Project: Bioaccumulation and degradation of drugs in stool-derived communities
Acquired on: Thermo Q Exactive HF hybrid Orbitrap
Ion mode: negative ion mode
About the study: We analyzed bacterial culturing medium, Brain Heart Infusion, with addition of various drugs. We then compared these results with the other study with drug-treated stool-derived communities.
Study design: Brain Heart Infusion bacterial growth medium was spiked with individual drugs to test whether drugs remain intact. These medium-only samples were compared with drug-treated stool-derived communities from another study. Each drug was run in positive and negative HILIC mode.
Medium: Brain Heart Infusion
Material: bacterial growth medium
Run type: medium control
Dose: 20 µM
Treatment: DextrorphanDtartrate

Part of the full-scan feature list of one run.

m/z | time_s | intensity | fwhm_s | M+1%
260.970 | 59 | 1.2e6 | 4 | -
98.024 | 59 | 6.7e5 | 2 | -
152.986 | 59 | 3.4e5 | 8 | -
223.020 | 59 | 3.3e5 | 15 | -
220.108 | 59 | 3.2e5 | 4 | -
265.093 | 59 | 2.8e5 | 4 | -
182.118 | 59 | 4.1e5 | 10 | -
410.249 | 59 | 2.7e5 | 12 | -
258.008 | 59 | 3.5e5 | 8 | -
130.992 | 59 | 2.9e5 | 5 | -
395.149 | 59 | 2.7e5 | 4 | -
112.983 | 59 | 2.5e5 | 3 | -
98.024 | 60 | 9.2e5 | 2 | -
174.096 | 60 | 4.1e5 | 7 | -
185.006 | 60 | 3.6e5 | 7 | -
209.004 | 60 | 3.2e5 | 8 | -
260.023 | 60 | 3.0e5 | 4 | -
112.963 | 60 | 2.7e5 | 11 | -
409.246 | 60 | 1.3e6 | 17 | -
116.664 | 60 | 1.1e6 | 5 | -
392.204 | 60 | 7.8e5 | 4 | -
472.230 | 60 | 6.7e5 | 4 | -
235.046 | 60 | 5.6e5 | 4 | -
273.002 | 60 | 5.0e5 | 6 | -
341.088 | 60 | 3.8e5 | 9 | -
299.080 | 60 | 3.7e5 | 8 | -
232.028 | 60 | 3.3e5 | 8 | -
92.995 | 60 | 3.2e5 | 10 | -
258.031 | 60 | 2.9e5 | 4 | -
412.122 | 60 | 2.6e5 | 5 | -
345.039 | 60 | 2.5e5 | 5 | -
381.130 | 60 | 2.4e5 | 5 | -
354.204 | 61 | 1.4e6 | 14 | -
165.022 | 61 | 7.3e5 | 9 | -
347.194 | 61 | 6.9e5 | 4 | -
220.065 | 61 | 5.9e5 | 14 | -
390.180 | 61 | 5.7e5 | 11 | -
257.947 | 61 | 5.6e5 | 6 | -
313.102 | 61 | 5.1e5 | 2 | -
271.963 | 61 | 3.9e5 | 5 | -
350.139 | 61 | 3.5e5 | 4 | -
206.915 | 61 | 3.4e5 | 7 | -
104.934 | 61 | 3.0e5 | 5 | -
165.019 | 61 | 2.3e5 | 7 | -
216.944 | 61 | 1.2e6 | 7 | -
209.069 | 61 | 5.4e5 | 6 | -
305.023 | 61 | 2.6e5 | 11 | -
231.012 | 62 | 7.6e5 | 8 | -
135.970 | 62 | 6.5e5 | 12 | -
176.997 | 62 | 4.0e5 | 25 | -
236.089 | 62 | 4.0e5 | 5 | -
263.044 | 62 | 2.8e5 | 6 | -
179.997 | 62 | 2.4e5 | 5 | -
128.931 | 62 | 8.9e5 | 7 | -
345.094 | 62 | 4.5e5 | 5 | -
269.034 | 62 | 2.6e5 | 8 | -
143.034 | 63 | 2.0e5 | 10 | -
397.034 | 63 | 4.0e5 | 4 | -
356.048 | 63 | 1.8e5 | 4 | -
263.103 | 63 | 1.8e5 | 3 | -
236.999 | 63 | 1.5e5 | 5 | -
171.066 | 63 | 1.3e5 | 3 | -
226.072 | 64 | 1.0e6 | 7 | -
399.189 | 64 | 1.0e6 | 4 | -
329.191 | 64 | 5.3e5 | 16 | -
131.071 | 64 | 1.3e5 | 21 | -
181.017 | 64 | 1.2e5 | 8 | -
501.200 | 64 | 4.5e5 | 4 | -
273.073 | 64 | 3.9e5 | 6 | -
433.176 | 64 | 2.7e5 | 3 | -
193.995 | 64 | 2.7e5 | 8 | -
291.008 | 64 | 2.7e5 | 8 | -
112.963 | 64 | 2.6e5 | 6 | -
191.014 | 64 | 2.1e5 | 5 | -
226.108 | 64 | 1.7e5 | 7 | -
214.072 | 64 | 1.6e5 | 6 | -
239.015 | 64 | 1.6e5 | 7 | -
152.035 | 64 | 4.7e5 | 8 | -
473.166 | 64 | 3.3e5 | 3 | -
535.187 | 64 | 2.5e5 | 3 | -
147.099 | 64 | 1.5e5 | 6 | -
425.241 | 65 | 1.3e6 | 9 | -
343.151 | 65 | 1.2e6 | 8 | 19
470.172 | 65 | 5.3e5 | 5 | -
259.001 | 65 | 4.5e5 | 4 | -
165.066 | 65 | 3.5e5 | 5 | -
315.120 | 65 | 3.1e5 | 4 | -
320.099 | 65 | 2.8e5 | 7 | -
115.039 | 65 | 2.5e5 | 5 | -
227.075 | 65 | 1.9e5 | 3 | -
333.018 | 65 | 1.3e5 | 6 | -
215.103 | 65 | 5.6e5 | 8 | -
226.085 | 65 | 4.3e5 | 5 | -
325.013 | 65 | 4.2e5 | 4 | -
293.076 | 65 | 3.3e5 | 5 | -
365.097 | 65 | 2.9e5 | 5 | -
153.066 | 65 | 2.3e5 | 5 | -
507.154 | 65 | 1.4e5 | 4 | -
181.098 | 66 | 7.4e5 | 4 | -
261.065 | 66 | 3.1e5 | 5 | -
